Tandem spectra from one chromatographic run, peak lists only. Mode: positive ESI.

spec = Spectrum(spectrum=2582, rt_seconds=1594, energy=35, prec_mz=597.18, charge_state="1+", peak_list={579.23: 1000, 553.18: 869, 515.91: 482, 561.03: 458, 435.16: 320, 384.23: 234, 507.10: 232, 587.68: 220, 578.28: 198, 537.29: 161, 567.21: 161, 543.35: 154, 449.54: 147, 398.29: 143, 577.46: 142, 433.03: 138, 527.54: 137, 491.35: 135, 531.15: 133, 395.36: 129, 436.96: 127, 550.61: 126, 494.14: 112, 423.45: 106, 434.11: 101, 539.22: 100, 385.22: 99, 459.16: 98})

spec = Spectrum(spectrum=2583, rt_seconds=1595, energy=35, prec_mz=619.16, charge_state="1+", peak_list={601.15: 1000, 583.16: 289, 473.15: 161, 457.12: 160, 499.23: 124, 455.18: 107, 529.22: 58, 565.14: 57, 481.16: 49, 511.21: 46, 523.21: 24, 437.26: 12, 463.18: 11})

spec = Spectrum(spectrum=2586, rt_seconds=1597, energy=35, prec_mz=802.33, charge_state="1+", peak_list={640.18: 1000, 622.21: 487, 784.23: 338, 493.20: 338, 475.22: 239, 511.24: 218, 673.15: 203, 655.14: 94, 376.13: 59, 604.29: 54, 766.21: 49, 457.20: 45, 713.25: 34, 348.07: 31, 229.16: 30, 533.35: 26, 551.14: 23, 748.18: 16, 368.07: 16, 515.30: 15, 568.29: 15, 340.15: 15, 266.10: 13, 358.22: 12, 586.32: 12, 439.32: 11, 259.12: 11, 718.24: 11})

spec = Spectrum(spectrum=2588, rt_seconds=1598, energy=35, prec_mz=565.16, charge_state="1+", peak_list={547.11: 1000, 529.10: 671, 427.10: 378, 511.11: 305, 499.14: 70, 475.09: 50, 481.15: 48, 409.13: 43, 445.12: 25, 457.29: 11})

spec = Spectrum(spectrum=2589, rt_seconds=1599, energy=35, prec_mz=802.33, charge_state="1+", peak_list={640.21: 1000, 622.34: 457, 784.24: 319, 493.25: 269, 673.27: 219, 511.17: 204, 475.29: 177, 655.21: 77, 376.10: 60, 604.27: 57, 457.20: 40, 766.26: 33, 621.66: 31, 551.21: 31, 229.20: 26, 348.18: 26, 713.30: 24, 515.35: 21, 368.25: 19, 533.20: 18, 748.26: 18, 441.15: 16, 459.24: 15, 340.27: 14, 637.15: 13, 322.28: 12, 559.28: 12, 603.22: 12})

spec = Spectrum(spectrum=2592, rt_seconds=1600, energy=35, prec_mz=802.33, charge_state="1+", peak_list={640.18: 1000, 622.22: 433, 784.28: 291, 493.28: 252, 511.22: 189, 673.22: 178, 475.27: 152, 655.26: 75, 376.18: 57, 604.25: 43, 766.30: 41, 229.11: 30, 533.24: 28, 348.14: 27, 457.24: 25, 713.18: 24, 551.34: 18, 340.26: 17, 439.24: 15, 368.24: 13, 287.14: 13, 586.40: 12, 559.24: 12, 748.17: 12, 247.07: 12, 515.25: 11, 568.33: 11, 386.30: 11})

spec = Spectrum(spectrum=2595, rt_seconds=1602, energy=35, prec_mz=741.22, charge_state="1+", peak_list={433.06: 1000, 271.12: 700, 579.04: 573, 595.02: 504, 578.28: 391, 446.18: 363, 445.19: 207, 577.28: 148, 417.12: 148, 447.23: 104, 317.15: 54, 473.17: 47, 313.16: 45, 381.27: 40, 697.19: 40, 608.28: 39, 723.14: 38, 722.45: 32, 720.92: 30, 415.15: 28, 561.09: 27, 318.17: 24, 441.24: 21, 457.26: 21, 474.99: 20, 459.17: 15, 429.17: 15, 399.02: 15})

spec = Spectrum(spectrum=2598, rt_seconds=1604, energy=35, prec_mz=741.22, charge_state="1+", peak_list={433.05: 1000, 271.10: 730, 594.91: 503, 579.09: 473, 446.15: 240, 578.23: 219, 417.12: 140, 445.16: 118, 577.28: 79, 447.27: 52, 313.12: 40, 317.11: 39, 381.20: 39, 473.10: 37, 723.17: 36, 399.14: 34, 697.22: 25, 608.15: 25, 561.21: 25, 318.11: 23, 543.00: 22, 525.23: 22, 415.10: 19, 696.59: 18, 721.16: 17, 459.06: 16, 337.14: 16, 457.21: 14})

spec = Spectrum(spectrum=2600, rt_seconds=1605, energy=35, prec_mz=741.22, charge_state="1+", peak_list={433.12: 1000, 271.09: 600, 579.00: 464, 594.90: 425, 578.28: 209, 446.15: 178, 417.08: 144, 445.15: 111, 577.16: 89, 473.11: 62, 723.21: 42, 313.15: 40, 447.27: 36, 697.12: 33, 381.15: 30, 608.26: 27, 560.97: 27, 415.15: 23, 317.15: 20, 609.29: 17, 655.01: 17, 457.12: 15, 441.25: 15, 459.31: 14, 721.02: 13, 606.21: 12, 337.18: 11, 475.05: 11})

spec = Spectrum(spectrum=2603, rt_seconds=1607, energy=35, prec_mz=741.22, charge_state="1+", peak_list={433.07: 1000, 271.12: 699, 594.92: 502, 579.13: 351, 578.39: 226, 446.27: 125, 417.03: 122, 473.08: 91, 697.12: 90, 577.10: 63, 445.20: 50, 723.19: 49, 381.09: 37, 317.02: 32, 313.11: 32, 722.51: 30, 720.99: 28, 447.24: 28, 337.18: 28, 415.12: 27, 608.43: 23, 694.95: 22, 612.17: 22, 705.04: 21, 399.13: 20, 543.35: 20, 561.08: 18, 524.90: 17})

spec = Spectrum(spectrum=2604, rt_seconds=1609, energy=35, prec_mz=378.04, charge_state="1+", peak_list={309.96: 1000})

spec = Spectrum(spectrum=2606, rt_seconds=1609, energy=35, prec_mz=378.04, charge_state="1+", peak_list={309.94: 1000})

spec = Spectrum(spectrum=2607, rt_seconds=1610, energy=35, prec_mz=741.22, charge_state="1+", peak_list={433.14: 1000, 271.18: 807, 579.13: 650, 594.91: 526, 473.11: 319, 578.30: 272, 417.15: 160, 577.11: 148, 723.18: 146, 446.22: 126, 432.54: 114, 697.13: 99, 695.03: 92, 608.29: 79, 721.05: 65, 445.27: 64, 609.32: 55, 696.43: 47, 561.10: 46, 722.33: 45, 595.92: 43, 429.40: 43, 447.20: 43, 493.05: 41, 611.06: 38, 475.01: 37, 705.34: 36, 367.37: 30})

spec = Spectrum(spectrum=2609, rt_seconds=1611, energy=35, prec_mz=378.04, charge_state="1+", peak_list={309.98: 1000})

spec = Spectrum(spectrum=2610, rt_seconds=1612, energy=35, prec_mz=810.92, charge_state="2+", peak_list={736.59: 1000, 679.87: 366, 680.56: 242, 1164.55: 166, 666.16: 147, 722.68: 144, 787.88: 113, 788.52: 111, 793.19: 102, 1165.56: 101, 737.47: 85, 1065.49: 74, 1221.55: 64, 727.76: 56, 1222.64: 55, 1066.56: 51, 994.44: 46, 794.08: 30, 801.69: 28, 308.31: 27, 439.20: 25, 456.27: 21, 648.13: 20, 723.43: 20, 555.34: 17, 538.23: 17, 995.56: 16, 421.33: 14})

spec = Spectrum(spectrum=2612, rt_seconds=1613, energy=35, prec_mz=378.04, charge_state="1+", peak_list={309.98: 1000})

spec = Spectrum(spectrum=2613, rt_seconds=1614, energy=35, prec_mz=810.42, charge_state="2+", peak_list={736.58: 1000, 679.86: 360, 680.51: 227, 788.11: 187, 1164.50: 177, 666.11: 143, 1165.58: 97, 793.15: 87, 722.36: 86, 1221.53: 79, 1065.46: 77, 737.48: 76, 723.00: 72, 727.65: 53, 1222.60: 45, 994.48: 44, 1066.53: 41, 801.67: 37, 794.01: 29, 308.27: 27, 995.47: 24, 671.16: 21, 788.98: 18, 538.39: 17, 666.97: 17, 1166.60: 16, 1136.54: 16, 1358.60: 16})

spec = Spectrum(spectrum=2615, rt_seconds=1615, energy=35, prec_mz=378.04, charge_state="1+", peak_list={309.98: 1000})

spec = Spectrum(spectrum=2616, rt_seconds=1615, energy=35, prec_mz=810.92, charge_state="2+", peak_list={736.60: 1000, 680.05: 556, 788.09: 222, 1164.52: 200, 722.59: 170, 666.10: 141, 1165.53: 95, 1221.51: 86, 793.20: 82, 1065.49: 81, 737.45: 79, 681.05: 61, 727.61: 52, 1222.66: 47, 994.47: 46, 1066.56: 42, 794.00: 39, 801.67: 37, 789.02: 31, 308.20: 29, 723.39: 23, 1166.66: 22, 995.44: 21, 728.60: 21, 439.17: 21, 666.98: 17, 555.34: 16, 657.72: 16})

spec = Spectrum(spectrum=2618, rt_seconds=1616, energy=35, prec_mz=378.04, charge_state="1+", peak_list={309.94: 1000, 297.16: 11})

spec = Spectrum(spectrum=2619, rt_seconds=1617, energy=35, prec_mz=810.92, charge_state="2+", peak_list={736.59: 1000, 680.06: 514, 1164.51: 174, 788.09: 167, 722.59: 158, 1165.59: 111, 666.56: 89, 1065.45: 87, 793.25: 85, 665.80: 80, 1221.55: 74, 737.45: 68, 680.98: 67, 727.71: 50, 1222.59: 46, 1066.52: 42, 801.73: 38, 994.43: 37, 794.10: 26, 728.40: 22, 788.97: 21, 308.24: 21, 456.30: 20, 1358.70: 15, 538.32: 15, 439.19: 15, 1136.63: 14, 626.43: 13})

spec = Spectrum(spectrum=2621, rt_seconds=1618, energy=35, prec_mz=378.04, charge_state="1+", peak_list={309.99: 1000, 297.15: 13})

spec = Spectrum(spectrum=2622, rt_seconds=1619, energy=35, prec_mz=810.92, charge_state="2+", peak_list={736.39: 1000, 737.00: 724, 679.85: 488, 680.54: 374, 1164.57: 291, 788.06: 265, 666.09: 238, 722.62: 234, 1165.60: 137, 1065.49: 132, 793.24: 131, 1221.53: 113, 727.66: 91, 994.44: 73, 801.68: 64, 1222.61: 64, 794.00: 59, 1066.51: 58, 308.20: 37, 439.30: 30, 788.92: 29, 995.53: 28, 1358.66: 27, 1166.58: 27, 456.32: 27, 723.57: 26, 538.43: 25, 666.91: 24})

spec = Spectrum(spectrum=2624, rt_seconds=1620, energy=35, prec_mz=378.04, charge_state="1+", peak_list={309.97: 1000, 297.20: 20})

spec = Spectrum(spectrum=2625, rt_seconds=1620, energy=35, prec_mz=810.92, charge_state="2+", peak_list={736.57: 1000, 680.05: 532, 788.12: 209, 1164.51: 174, 722.62: 128, 666.07: 117, 1165.57: 94, 1065.48: 82, 1221.52: 71, 737.47: 69, 793.18: 64, 727.76: 43, 1222.58: 42, 994.45: 39, 680.90: 38, 794.03: 33, 1066.56: 32, 801.67: 32, 308.29: 24, 456.19: 22, 439.20: 20, 667.00: 19, 995.42: 19, 780.28: 19, 788.95: 18, 538.34: 17, 1166.63: 16, 728.40: 15})

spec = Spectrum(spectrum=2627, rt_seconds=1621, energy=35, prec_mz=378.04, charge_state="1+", peak_list={309.98: 1000, 297.17: 13})

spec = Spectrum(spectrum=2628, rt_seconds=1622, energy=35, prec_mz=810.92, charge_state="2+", peak_list={736.64: 1000, 679.87: 303, 680.50: 194, 1164.50: 159, 666.05: 135, 722.59: 130, 787.89: 104, 1165.55: 80, 793.17: 73, 1221.58: 73, 1065.48: 70, 788.50: 70, 727.90: 53, 1222.58: 44, 994.45: 38, 1066.56: 38, 794.05: 28, 308.23: 23, 802.04: 21, 995.47: 21, 1166.66: 20, 538.28: 19, 439.08: 18, 780.50: 16, 657.22: 16, 801.35: 14, 626.39: 13, 666.92: 13})

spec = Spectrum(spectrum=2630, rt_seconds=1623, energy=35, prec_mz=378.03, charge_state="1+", peak_list={309.98: 1000})

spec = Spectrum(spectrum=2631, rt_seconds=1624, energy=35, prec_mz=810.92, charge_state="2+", peak_list={736.61: 1000, 679.87: 351, 680.51: 222, 788.21: 220, 1164.54: 176, 722.63: 142, 666.07: 139, 1165.57: 97, 793.24: 79, 1065.48: 78, 737.46: 73, 1221.61: 73, 727.70: 52, 994.47: 45, 1222.63: 40, 1066.45: 34, 801.78: 33, 456.24: 26, 794.06: 25, 308.22: 20, 666.91: 20, 538.35: 18, 439.16: 15, 1166.61: 15, 728.45: 15, 723.52: 15, 995.53: 15, 421.31: 14})

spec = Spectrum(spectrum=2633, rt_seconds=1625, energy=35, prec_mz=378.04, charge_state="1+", peak_list={309.96: 1000})

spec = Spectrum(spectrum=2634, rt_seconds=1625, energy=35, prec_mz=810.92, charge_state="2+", peak_list={736.39: 1000, 737.00: 728, 679.80: 508, 680.48: 411, 1164.54: 289, 787.90: 169, 1165.55: 153, 665.87: 151, 1065.48: 150, 723.05: 150, 788.63: 146, 722.40: 143, 793.61: 129, 1221.55: 120, 666.52: 113, 1222.60: 73, 1066.51: 62, 994.51: 61, 727.43: 58, 801.71: 54, 792.81: 50, 728.25: 46, 308.19: 44, 538.25: 35, 1166.62: 32, 456.28: 27, 439.22: 25, 995.56: 24})

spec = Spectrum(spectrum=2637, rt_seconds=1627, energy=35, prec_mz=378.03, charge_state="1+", peak_list={309.97: 1000})

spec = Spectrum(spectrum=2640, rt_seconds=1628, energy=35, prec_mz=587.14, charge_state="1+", peak_list={569.16: 1000, 551.14: 127, 497.21: 43, 527.24: 42, 467.14: 34, 479.23: 26, 509.14: 22, 533.12: 19, 449.20: 13})

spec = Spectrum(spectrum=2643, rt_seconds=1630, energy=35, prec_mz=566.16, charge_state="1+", peak_list={548.09: 1000, 530.09: 462, 512.17: 260, 500.09: 234, 428.11: 211, 482.16: 89, 446.16: 60, 427.27: 55, 458.23: 49, 410.23: 41, 470.23: 40, 445.18: 21, 437.21: 19, 476.21: 18, 494.11: 15})

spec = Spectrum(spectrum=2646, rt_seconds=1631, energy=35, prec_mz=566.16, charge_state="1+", peak_list={548.09: 1000, 530.08: 422, 512.09: 259, 500.07: 220, 428.22: 207, 482.07: 86, 446.22: 72, 458.19: 60, 427.24: 48, 470.21: 43, 410.26: 34, 476.12: 24, 445.25: 22, 494.13: 11, 457.15: 11, 409.33: 10})

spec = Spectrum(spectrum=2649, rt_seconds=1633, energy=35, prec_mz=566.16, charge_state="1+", peak_list={548.09: 1000, 530.12: 454, 512.10: 255, 428.18: 212, 500.16: 196, 482.13: 79, 446.17: 72, 458.17: 54, 470.20: 51, 427.17: 47, 410.21: 34, 476.15: 22, 499.33: 17, 445.02: 14, 494.19: 13, 457.23: 11})

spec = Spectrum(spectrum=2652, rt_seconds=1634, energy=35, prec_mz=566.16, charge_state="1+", peak_list={548.12: 1000, 530.11: 421, 512.11: 242, 500.06: 224, 428.23: 199, 482.11: 87, 446.24: 63, 458.23: 60, 470.27: 42, 427.17: 39, 410.17: 29, 476.16: 19, 445.16: 18, 469.56: 16, 457.30: 16})

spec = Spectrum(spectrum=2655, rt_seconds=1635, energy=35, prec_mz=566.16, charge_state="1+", peak_list={548.11: 1000, 530.09: 417, 512.12: 235, 500.10: 213, 428.13: 187, 482.11: 78, 446.21: 75, 458.21: 60, 470.09: 58, 427.15: 39, 410.19: 32, 476.17: 19, 457.07: 12, 445.07: 12, 494.17: 11, 481.43: 10})

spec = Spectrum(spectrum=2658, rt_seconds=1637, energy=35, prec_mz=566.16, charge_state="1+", peak_list={548.09: 1000, 530.12: 424, 512.18: 237, 500.10: 214, 428.23: 197, 482.15: 80, 446.11: 74, 458.21: 55, 470.26: 46, 427.18: 43, 410.25: 29, 476.18: 22, 494.22: 14, 445.08: 14, 457.28: 13})

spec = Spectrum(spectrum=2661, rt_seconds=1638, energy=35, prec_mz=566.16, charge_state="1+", peak_list={548.07: 1000, 530.06: 423, 512.08: 234, 500.16: 193, 428.23: 184, 482.05: 86, 446.20: 62, 458.18: 58, 470.23: 47, 427.18: 42, 410.16: 34, 499.32: 23, 445.27: 19, 476.26: 19, 494.07: 13})

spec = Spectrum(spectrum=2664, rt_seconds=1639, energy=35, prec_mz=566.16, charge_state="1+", peak_list={548.06: 1000, 530.10: 406, 512.05: 231, 500.05: 200, 428.13: 197, 482.26: 87, 446.13: 58, 458.23: 54, 470.23: 45, 427.17: 40, 410.14: 31, 476.16: 20, 445.28: 18, 494.27: 15, 457.25: 11})

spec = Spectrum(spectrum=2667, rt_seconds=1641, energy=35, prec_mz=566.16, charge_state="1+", peak_list={548.11: 1000, 530.05: 408, 512.11: 242, 500.08: 201, 428.13: 192, 482.05: 84, 446.21: 71, 458.13: 54, 427.16: 46, 470.22: 43, 410.25: 29, 476.12: 21, 494.14: 15, 409.35: 12, 445.05: 11, 457.28: 11})

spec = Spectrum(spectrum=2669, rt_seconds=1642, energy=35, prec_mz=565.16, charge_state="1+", peak_list={547.16: 1000, 529.06: 434, 427.11: 254, 511.13: 227, 499.14: 221, 481.14: 105, 445.09: 85, 457.16: 69, 469.15: 55, 409.21: 37, 475.11: 27, 451.12: 14, 493.11: 13})

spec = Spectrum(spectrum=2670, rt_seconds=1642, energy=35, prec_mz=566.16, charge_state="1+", peak_list={548.10: 1000, 530.10: 445, 512.12: 239, 500.14: 214, 428.15: 196, 482.12: 81, 446.20: 73, 458.08: 52, 427.24: 51, 470.21: 41, 410.19: 34, 476.14: 20, 499.46: 18, 445.22: 16, 494.19: 12})

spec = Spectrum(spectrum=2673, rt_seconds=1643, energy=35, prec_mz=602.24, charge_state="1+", peak_list={261.16: 1000, 423.06: 397, 351.20: 150, 303.14: 150, 327.17: 114, 405.10: 105, 387.06: 93, 584.64: 74, 285.11: 73, 369.17: 67, 309.08: 27, 243.22: 25, 421.54: 17, 295.13: 15, 332.98: 14, 297.10: 13, 404.43: 11, 565.05: 11})

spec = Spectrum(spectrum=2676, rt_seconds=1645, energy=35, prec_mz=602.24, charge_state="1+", peak_list={261.07: 1000, 423.13: 325, 303.10: 159, 351.10: 154, 327.20: 125, 386.99: 108, 422.44: 98, 405.02: 95, 369.05: 71, 285.21: 61, 584.83: 57, 309.13: 25, 243.25: 23, 295.21: 19, 333.13: 16, 584.10: 12, 229.07: 11})

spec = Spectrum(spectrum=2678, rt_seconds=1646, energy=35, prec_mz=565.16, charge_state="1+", peak_list={547.10: 1000, 529.15: 452, 427.11: 277, 511.12: 255, 499.19: 216, 481.14: 96, 445.09: 91, 457.13: 67, 469.14: 52, 409.13: 38, 475.20: 27, 493.27: 13, 451.18: 10})

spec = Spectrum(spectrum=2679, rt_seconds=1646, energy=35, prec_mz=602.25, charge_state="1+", peak_list={261.07: 1000, 423.05: 393, 351.12: 169, 303.16: 136, 387.06: 115, 327.17: 110, 404.98: 99, 422.41: 76, 584.58: 73, 369.11: 71, 285.12: 42, 309.25: 28, 243.22: 26, 333.20: 22, 229.16: 15, 295.13: 15})

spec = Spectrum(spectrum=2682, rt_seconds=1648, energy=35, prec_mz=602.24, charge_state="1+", peak_list={261.18: 1000, 423.14: 358, 303.09: 146, 351.08: 143, 327.09: 127, 387.12: 117, 405.01: 111, 369.10: 73, 422.33: 59, 285.20: 58, 584.42: 49, 243.24: 26, 585.05: 19, 229.19: 17, 333.27: 15, 309.21: 14})

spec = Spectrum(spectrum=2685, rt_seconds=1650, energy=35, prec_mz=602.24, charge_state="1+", peak_list={261.09: 1000, 423.25: 306, 422.62: 185, 303.17: 157, 351.18: 110, 327.24: 88, 405.00: 82, 369.09: 72, 584.16: 59, 387.08: 57, 285.04: 47, 585.05: 31, 309.21: 29, 243.13: 26, 295.14: 26, 333.22: 21, 440.30: 15, 580.76: 12, 574.51: 11})

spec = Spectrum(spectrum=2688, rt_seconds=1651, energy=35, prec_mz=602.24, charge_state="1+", peak_list={261.17: 1000, 423.18: 349, 303.25: 196, 327.13: 181, 351.18: 126, 405.11: 109, 386.98: 102, 422.47: 85, 369.05: 68, 584.17: 67, 285.16: 57, 584.88: 46, 333.22: 38, 211.20: 37, 243.17: 29, 541.97: 29, 440.13: 28, 556.11: 26, 576.42: 21, 530.85: 21, 439.18: 21, 593.81: 19, 563.39: 18, 565.80: 18, 451.09: 17, 362.29: 17, 558.30: 16, 203.10: 16})

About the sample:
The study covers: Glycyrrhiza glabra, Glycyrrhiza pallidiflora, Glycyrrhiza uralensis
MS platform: LTQ-FT (Thermo Fisher Scientific)
Sample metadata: tissue: leaf; organism: Glycyrrhiza glabra; isolate: KDRI2022_SE34_GG0001
Study: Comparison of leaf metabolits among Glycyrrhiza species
